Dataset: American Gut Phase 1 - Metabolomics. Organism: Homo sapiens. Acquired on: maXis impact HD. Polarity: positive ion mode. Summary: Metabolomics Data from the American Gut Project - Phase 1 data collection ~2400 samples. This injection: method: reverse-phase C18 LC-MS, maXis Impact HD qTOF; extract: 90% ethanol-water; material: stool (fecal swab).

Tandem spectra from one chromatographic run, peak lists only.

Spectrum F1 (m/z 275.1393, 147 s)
	118.0891 = 74
	135.0605 = 72
	140.0518 = 133
	151.0793 = 61
	153.0839 = 57
	159.0893 = 61
	184.0734 = 95
	192.0551 = 61
	202.0849 = 270
	203.0848 = 92
	232.9960 = 68
	258.0763 = 84
	273.1643 = 68
	275.1385 = 999

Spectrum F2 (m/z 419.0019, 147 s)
	144.0659 = 116
	168.0396 = 127
	168.1051 = 127
	197.0782 = 181
	216.0756 = 116
	219.0158 = 150
	221.0217 = 209
	232.1171 = 144
	290.9963 = 188
	308.9955 = 175
	343.0993 = 171
	417.1557 = 229
	417.2381 = 150
	419.0042 = 999

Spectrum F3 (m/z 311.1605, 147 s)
	118.0792 = 82
	119.0739 = 121
	136.0745 = 91
	162.0748 = 85
	209.1315 = 145
	210.1425 = 85
	211.1458 = 104
	240.1602 = 85
	285.1042 = 91
	292.1328 = 102
	293.1451 = 85
	309.1164 = 126
	309.1839 = 631
	311.1598 = 999

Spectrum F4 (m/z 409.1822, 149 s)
	86.0976 = 44
	156.0658 = 34
	209.1571 = 34
	224.1393 = 33
	251.0866 = 33
	258.0747 = 42
	277.1191 = 35
	343.2269 = 32
	380.1766 = 33
	391.1961 = 40
	393.1746 = 36
	407.1882 = 101
	407.2454 = 41
	409.1835 = 999

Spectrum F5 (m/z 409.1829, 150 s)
	108.0437 = 10
	156.9907 = 10
	170.0447 = 9
	192.0723 = 11
	204.1416 = 11
	224.1280 = 10
	275.1401 = 9
	349.1873 = 16
	350.1878 = 22
	389.1602 = 13
	389.1987 = 9
	392.2106 = 9
	407.1886 = 165
	409.1839 = 999

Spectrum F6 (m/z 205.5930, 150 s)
	92.0495 = 58
	101.9938 = 51
	119.0006 = 98
	126.0427 = 67
	130.0476 = 52
	139.0521 = 265
	145.0186 = 235
	161.0641 = 999
	162.0676 = 99
	163.0287 = 331
	181.0380 = 235
	183.0779 = 882
	189.0408 = 190
	196.0902 = 86

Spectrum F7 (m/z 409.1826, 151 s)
	349.1829 = 149
	350.1883 = 21
	407.1881 = 999
	409.1862 = 179

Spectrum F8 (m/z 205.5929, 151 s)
	82.0168 = 53
	87.0989 = 50
	89.9599 = 60
	126.0445 = 80
	139.0536 = 279
	145.0177 = 207
	148.0579 = 149
	161.0659 = 999
	162.0679 = 72
	163.0286 = 230
	174.0692 = 78
	181.0388 = 71
	183.0789 = 778
	189.0419 = 222

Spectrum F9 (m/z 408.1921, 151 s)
	349.1834 = 493
	350.1871 = 96
	408.1918 = 999

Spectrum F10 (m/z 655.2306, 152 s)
	89.0595 = 130
	103.0378 = 114
	131.0694 = 46
	133.0872 = 141
	147.0624 = 37
	156.0110 = 193
	177.1144 = 62
	271.0309 = 293
	272.0334 = 45
	273.0291 = 54
	367.2043 = 39
	385.2075 = 999
	386.2101 = 250
	387.2117 = 42

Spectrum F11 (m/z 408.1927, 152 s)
	349.1826 = 588
	350.1873 = 102
	408.1927 = 999

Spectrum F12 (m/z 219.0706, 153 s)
	126.0442 = 52
	137.0362 = 42
	139.0517 = 160
	145.0158 = 40
	146.0420 = 165
	148.0591 = 87
	155.0463 = 129
	159.0452 = 66
	161.0649 = 108
	168.0553 = 342
	181.0615 = 102
	190.0684 = 352
	207.0561 = 33
	219.0704 = 999

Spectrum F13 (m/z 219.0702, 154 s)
	117.0391 = 49
	133.0128 = 53
	137.0339 = 91
	139.0525 = 137
	146.0406 = 107
	147.0733 = 50
	160.0511 = 50
	161.0670 = 174
	165.0922 = 61
	168.0552 = 350
	181.0760 = 78
	190.0668 = 315
	205.0717 = 57
	219.0699 = 999

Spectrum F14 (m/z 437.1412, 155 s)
	132.0697 = 69
	137.0637 = 79
	192.1048 = 88
	198.0997 = 72
	233.0680 = 91
	251.0812 = 81
	265.1072 = 83
	322.9182 = 62
	372.8220 = 64
	379.1371 = 71
	394.1714 = 60
	397.1075 = 69
	435.2179 = 340
	437.1367 = 999

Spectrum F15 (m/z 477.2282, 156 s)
	111.0498 = 98
	133.0861 = 150
	149.0834 = 92
	250.0251 = 92
	293.0276 = 109
	302.1422 = 92
	320.1699 = 121
	344.1613 = 135
	379.0800 = 118
	459.2825 = 109
	460.1689 = 95
	475.2231 = 112
	475.2821 = 104
	477.2288 = 999

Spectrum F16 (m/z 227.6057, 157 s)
	139.0520 = 97
	145.0176 = 190
	148.0555 = 136
	161.0652 = 544
	163.0271 = 238
	181.0391 = 122
	183.0790 = 436
	187.0257 = 64
	189.0447 = 260
	196.0855 = 79
	205.0908 = 999
	207.0535 = 427
	225.0661 = 68
	226.0827 = 62

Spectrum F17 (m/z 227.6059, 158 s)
	121.0998 = 129
	126.0439 = 152
	139.0473 = 87
	143.0052 = 106
	145.0163 = 434
	148.0516 = 110
	161.0639 = 820
	163.0261 = 400
	183.0777 = 673
	187.0318 = 99
	189.0435 = 365
	196.0917 = 131
	205.0910 = 999
	207.0538 = 407

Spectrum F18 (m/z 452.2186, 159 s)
	393.2099 = 576
	394.2133 = 122
	452.2183 = 999

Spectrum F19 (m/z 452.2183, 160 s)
	393.2093 = 517
	394.2133 = 97
	452.2184 = 999

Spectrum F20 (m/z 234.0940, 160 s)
	81.9178 = 89
	137.0360 = 92
	138.0513 = 174
	147.0137 = 108
	147.0601 = 103
	161.0668 = 389
	168.0555 = 176
	169.9492 = 113
	183.0781 = 126
	183.1002 = 87
	202.0447 = 95
	205.0876 = 134
	209.9436 = 139
	234.0936 = 999

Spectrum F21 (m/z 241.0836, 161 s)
	126.0428 = 79
	139.0531 = 145
	146.0416 = 121
	151.0295 = 47
	159.0497 = 56
	161.0652 = 178
	168.0535 = 140
	181.0653 = 90
	183.0810 = 136
	190.0646 = 100
	203.0764 = 188
	210.0744 = 42
	212.0785 = 160
	241.0837 = 999

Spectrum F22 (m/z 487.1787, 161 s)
	224.1074 = 58
	236.1152 = 38
	254.1429 = 49
	296.1585 = 48
	349.1978 = 40
	363.2084 = 48
	423.2253 = 214
	424.2350 = 72
	429.1694 = 406
	430.1696 = 51
	467.2102 = 87
	485.1696 = 57
	485.2245 = 58
	487.1771 = 999

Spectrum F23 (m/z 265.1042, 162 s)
	135.0560 = 42
	151.0529 = 50
	176.0475 = 38
	195.9618 = 53
	202.1201 = 39
	210.9984 = 38
	218.0741 = 45
	233.1051 = 66
	240.8850 = 45
	247.1077 = 50
	248.1106 = 44
	261.8774 = 41
	263.0951 = 47
	265.1046 = 999

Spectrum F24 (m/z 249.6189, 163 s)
	139.0524 = 125
	145.0182 = 197
	161.0639 = 365
	163.0280 = 279
	174.0733 = 82
	181.0434 = 62
	183.0778 = 295
	189.0416 = 203
	196.0856 = 95
	205.0903 = 405
	207.0537 = 330
	225.0606 = 58
	227.1052 = 999
	233.0709 = 584

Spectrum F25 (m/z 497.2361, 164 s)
	437.2361 = 126
	438.2390 = 35
	495.2409 = 999
	497.2356 = 280

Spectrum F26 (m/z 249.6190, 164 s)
	139.0543 = 100
	145.0183 = 118
	161.0659 = 218
	163.0271 = 303
	174.0716 = 113
	181.0413 = 75
	183.0769 = 337
	184.0833 = 81
	189.0442 = 224
	205.0906 = 478
	207.0547 = 413
	225.0636 = 83
	227.1034 = 999
	233.0702 = 414

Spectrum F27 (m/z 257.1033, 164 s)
	126.0469 = 111
	138.0342 = 202
	146.0434 = 207
	147.0370 = 126
	160.0447 = 194
	161.0664 = 117
	168.0615 = 119
	174.0722 = 168
	182.0583 = 220
	183.0802 = 175
	204.0715 = 162
	205.0161 = 264
	205.0916 = 241
	257.1044 = 999

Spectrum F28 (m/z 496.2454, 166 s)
	437.2346 = 607
	438.2387 = 127
	439.2438 = 30
	496.2447 = 999

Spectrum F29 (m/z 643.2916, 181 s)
	525.2872 = 52
	526.2881 = 12
	583.2928 = 176
	584.2965 = 50
	585.3013 = 18
	641.2980 = 999

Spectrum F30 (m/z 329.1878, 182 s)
	89.0597 = 999
	90.0628 = 62
	133.0853 = 384
	144.0777 = 576
	159.0508 = 71
	166.0895 = 573
	168.0529 = 50
	177.1127 = 235
	181.0621 = 70
	188.1035 = 345
	207.0572 = 50
	210.1172 = 109
	221.1382 = 182
	329.1868 = 55

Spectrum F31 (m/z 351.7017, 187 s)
	89.0595 = 999
	90.0620 = 75
	133.0846 = 693
	144.0778 = 773
	166.0894 = 789
	168.0527 = 62
	173.0803 = 79
	175.0946 = 78
	177.1129 = 282
	188.1027 = 439
	210.1183 = 178
	221.1381 = 165
	232.1271 = 108
	283.1747 = 101

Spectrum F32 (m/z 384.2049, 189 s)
	89.0589 = 69
	133.0861 = 35
	144.0753 = 33
	166.0907 = 46
	177.1125 = 30
	188.1050 = 20
	210.1185 = 22
	337.6719 = 10
	359.6853 = 16
	373.2129 = 15
	373.7216 = 14
	381.6948 = 51
	382.2021 = 30
	384.2049 = 999

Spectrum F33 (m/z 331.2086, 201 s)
	83.0821 = 19
	166.0928 = 20
	166.1250 = 19
	191.1481 = 19
	199.1075 = 18
	212.0968 = 27
	232.1720 = 23
	240.0536 = 20
	245.1663 = 20
	255.1109 = 47
	301.1211 = 35
	329.1472 = 37
	329.1926 = 107
	331.2095 = 999

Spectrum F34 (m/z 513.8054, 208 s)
	89.0604 = 999
	133.0864 = 823
	144.0786 = 193
	155.1030 = 157
	166.0906 = 242
	177.1116 = 244
	188.1015 = 143
	210.1169 = 232
	232.1275 = 184
	494.2872 = 219
	502.8142 = 173
	505.2913 = 431
	505.8021 = 146
	511.1756 = 148

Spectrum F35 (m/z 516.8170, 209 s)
	80.0545 = 120
	87.0420 = 117
	89.0602 = 875
	102.0674 = 124
	124.0799 = 226
	133.0858 = 999
	146.0939 = 75
	149.0231 = 130
	155.0996 = 428
	177.1127 = 615
	193.0476 = 227
	199.1242 = 200
	221.1378 = 201
	243.1518 = 115

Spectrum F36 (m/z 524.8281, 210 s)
	89.0598 = 804
	103.0381 = 158
	124.0806 = 216
	133.0846 = 999
	155.0991 = 136
	166.0910 = 380
	177.1120 = 539
	188.1037 = 147
	199.1258 = 136
	210.1188 = 194
	221.1352 = 198
	232.1286 = 107
	243.1514 = 149
	523.2744 = 283

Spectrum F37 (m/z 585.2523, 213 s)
	89.0603 = 16
	133.0852 = 22
	193.0504 = 16
	225.0845 = 16
	233.0626 = 13
	419.2249 = 17
	582.3248 = 997
	582.4931 = 14
	582.7309 = 17
	582.8239 = 557
	583.3296 = 211
	585.2523 = 999

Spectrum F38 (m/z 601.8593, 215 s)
	89.0606 = 183
	133.0863 = 383
	144.0774 = 194
	166.0898 = 112
	177.1109 = 294
	276.1565 = 209
	590.8606 = 141
	591.3616 = 114
	593.3469 = 399
	593.8537 = 186
	599.2335 = 143
	599.3804 = 100
	599.8835 = 143
	601.8588 = 999

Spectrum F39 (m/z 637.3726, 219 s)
	89.0603 = 999
	90.0624 = 145
	133.0854 = 994
	134.0897 = 152
	144.0759 = 263
	177.1116 = 606
	188.1053 = 191
	210.1161 = 361
	221.1385 = 390
	254.1409 = 178
	633.8329 = 165
	634.3421 = 154
	635.3801 = 149
	637.3749 = 161

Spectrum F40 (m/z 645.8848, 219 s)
	89.0600 = 486
	133.0848 = 517
	144.0753 = 162
	155.0999 = 95
	177.1123 = 214
	221.1364 = 203
	254.1427 = 117
	634.8994 = 140
	637.3732 = 188
	637.8719 = 347
	643.2490 = 89
	643.4103 = 231
	643.9020 = 296
	645.8820 = 999

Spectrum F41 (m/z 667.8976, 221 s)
	89.0599 = 251
	133.0865 = 403
	144.0757 = 151
	177.1106 = 170
	193.0501 = 259
	221.1386 = 90
	656.9157 = 118
	657.8992 = 82
	659.3895 = 200
	659.8920 = 131
	660.3845 = 95
	665.4201 = 320
	665.9193 = 142
	667.9008 = 999

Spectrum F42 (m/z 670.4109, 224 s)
	87.0415 = 113
	89.0580 = 663
	102.0689 = 117
	103.0395 = 119
	124.0760 = 134
	133.0865 = 999
	155.0979 = 262
	177.1120 = 455
	199.1224 = 175
	221.1347 = 297
	283.1460 = 110
	293.1804 = 111
	668.4026 = 145
	668.9103 = 121

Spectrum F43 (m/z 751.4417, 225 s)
	169.1017 = 112
	311.2006 = 385
	312.2033 = 113
	313.2160 = 157
	329.2119 = 652
	330.2158 = 192
	331.2270 = 163
	357.2062 = 677
	358.2104 = 187
	359.2217 = 270
	375.2164 = 999
	376.2199 = 306
	377.2332 = 509
	378.2362 = 165

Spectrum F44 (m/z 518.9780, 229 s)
	80.0566 = 117
	89.0589 = 684
	124.0804 = 115
	133.0871 = 999
	144.0772 = 252
	164.1010 = 118
	166.0940 = 155
	177.1123 = 520
	188.1045 = 188
	199.1290 = 130
	210.1163 = 144
	221.1371 = 204
	232.1307 = 187
	276.1518 = 148

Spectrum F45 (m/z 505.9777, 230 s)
	89.0591 = 769
	102.0690 = 395
	124.0829 = 289
	133.0859 = 999
	146.0929 = 158
	155.0971 = 284
	168.1105 = 115
	177.1116 = 663
	188.1000 = 80
	199.1263 = 372
	221.1392 = 521
	327.2071 = 76
	398.9609 = 76
	503.3132 = 76

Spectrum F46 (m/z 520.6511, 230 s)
	80.0542 = 134
	89.0602 = 680
	102.0686 = 215
	124.0803 = 377
	133.0859 = 999
	134.0868 = 68
	146.0942 = 175
	155.0999 = 390
	168.1047 = 91
	177.1126 = 622
	199.1249 = 161
	221.1374 = 274
	243.1527 = 106
	265.1632 = 92

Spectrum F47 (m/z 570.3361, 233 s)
	89.0602 = 862
	102.0672 = 190
	133.0842 = 999
	144.0778 = 177
	155.1014 = 256
	164.1057 = 177
	166.0898 = 316
	168.1075 = 174
	177.1134 = 825
	188.1015 = 474
	221.1416 = 211
	232.1360 = 182
	463.6635 = 179
	568.3210 = 221

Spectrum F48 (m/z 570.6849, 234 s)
	89.0595 = 993
	133.0865 = 999
	144.0755 = 285
	146.0907 = 285
	177.1134 = 779
	188.1060 = 535
	210.1205 = 164
	221.1354 = 336
	232.1254 = 170
	257.8155 = 199
	265.1694 = 277
	503.2733 = 166
	568.3254 = 232
	568.3545 = 205

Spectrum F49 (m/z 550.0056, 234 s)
	89.0605 = 999
	124.0797 = 288
	133.0812 = 297
	144.0824 = 144
	155.1008 = 201
	168.1061 = 288
	177.1144 = 387
	188.1079 = 189
	199.1291 = 240
	268.1749 = 213
	383.7562 = 153
	485.2743 = 177
	547.3876 = 213
	548.2738 = 267

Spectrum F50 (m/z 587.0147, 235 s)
	87.0430 = 325
	89.0596 = 999
	124.0805 = 577
	133.0844 = 559
	144.0773 = 287
	166.0932 = 480
	177.1123 = 782
	188.1068 = 319
	199.1209 = 234
	221.1388 = 586
	254.1445 = 226
	340.1237 = 202
	584.6483 = 205
	585.3249 = 231

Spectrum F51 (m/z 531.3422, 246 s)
	124.0814 = 89
	133.0865 = 87
	137.1041 = 70
	146.0916 = 70
	166.0896 = 76
	177.1094 = 62
	429.3121 = 63
	442.2970 = 65
	458.2849 = 61
	460.2643 = 90
	460.3052 = 999
	461.3078 = 497
	512.2701 = 83
	531.3489 = 438

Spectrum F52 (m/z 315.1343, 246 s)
	81.0689 = 159
	167.0724 = 107
	174.0984 = 104
	212.2053 = 110
	225.1000 = 101
	241.1343 = 128
	259.1034 = 122
	266.1367 = 101
	273.1086 = 113
	277.1794 = 113
	299.1031 = 122
	299.2585 = 113
	313.1965 = 205
	315.1300 = 999

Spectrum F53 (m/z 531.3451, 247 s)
	89.0630 = 147
	135.1156 = 170
	156.0452 = 177
	163.0783 = 160
	299.2356 = 237
	435.2904 = 170
	442.2935 = 137
	459.2675 = 147
	460.3076 = 999
	461.3063 = 297
	462.3113 = 207
	528.2584 = 157
	529.3394 = 190
	531.3476 = 601

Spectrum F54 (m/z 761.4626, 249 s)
	121.0643 = 66
	135.0811 = 102
	147.0796 = 69
	159.1175 = 47
	161.0962 = 48
	177.1270 = 96
	225.1254 = 48
	265.1587 = 163
	293.1902 = 129
	311.2014 = 287
	339.1957 = 736
	340.1984 = 206
	357.2056 = 999
	358.2084 = 258

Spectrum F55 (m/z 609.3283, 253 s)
	89.0589 = 192
	148.0757 = 644
	150.0912 = 430
	166.0870 = 999
	168.1033 = 911
	180.0972 = 195
	275.1698 = 320
	291.1710 = 959
	293.1852 = 871
	299.1446 = 182
	589.2976 = 326
	590.3010 = 190
	607.3087 = 406
	609.3373 = 841

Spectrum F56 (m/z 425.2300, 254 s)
	117.0883 = 53
	141.0376 = 64
	166.0041 = 52
	235.1481 = 65
	243.1714 = 55
	303.1692 = 60
	365.1438 = 70
	368.1509 = 57
	406.2384 = 79
	422.7290 = 148
	423.1133 = 52
	423.2003 = 150
	423.2789 = 88
	425.2259 = 999

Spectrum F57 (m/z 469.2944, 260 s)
	100.0038 = 418
	167.0924 = 534
	187.1472 = 999
	201.1655 = 651
	207.1778 = 476
	221.1390 = 558
	293.1597 = 395
	321.1412 = 465
	407.3324 = 581
	408.3759 = 418
	439.2725 = 407
	451.5514 = 418
	467.1611 = 825
	467.1919 = 651

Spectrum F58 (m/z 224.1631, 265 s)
	94.0619 = 61
	124.1295 = 66
	132.9581 = 66
	133.0649 = 64
	135.0483 = 117
	160.9924 = 64
	165.1606 = 72
	178.9678 = 66
	180.0760 = 80
	207.0390 = 69
	208.1651 = 77
	210.0196 = 74
	212.8579 = 87
	224.1611 = 999

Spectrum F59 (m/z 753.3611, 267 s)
	268.1267 = 132
	283.1559 = 69
	313.2119 = 67
	341.2072 = 113
	349.1897 = 67
	359.2195 = 97
	375.1843 = 119
	377.1385 = 69
	377.2341 = 71
	399.2160 = 999
	400.2159 = 420
	593.3302 = 67
	749.4948 = 69
	753.3588 = 93

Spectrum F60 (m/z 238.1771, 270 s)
	105.0465 = 126
	131.0482 = 105
	133.0881 = 135
	137.0995 = 145
	163.0828 = 108
	178.1232 = 178
	203.1045 = 111
	203.1922 = 95
	209.0489 = 105
	209.0990 = 108
	219.0975 = 212
	219.1506 = 95
	235.1109 = 101
	238.1753 = 999
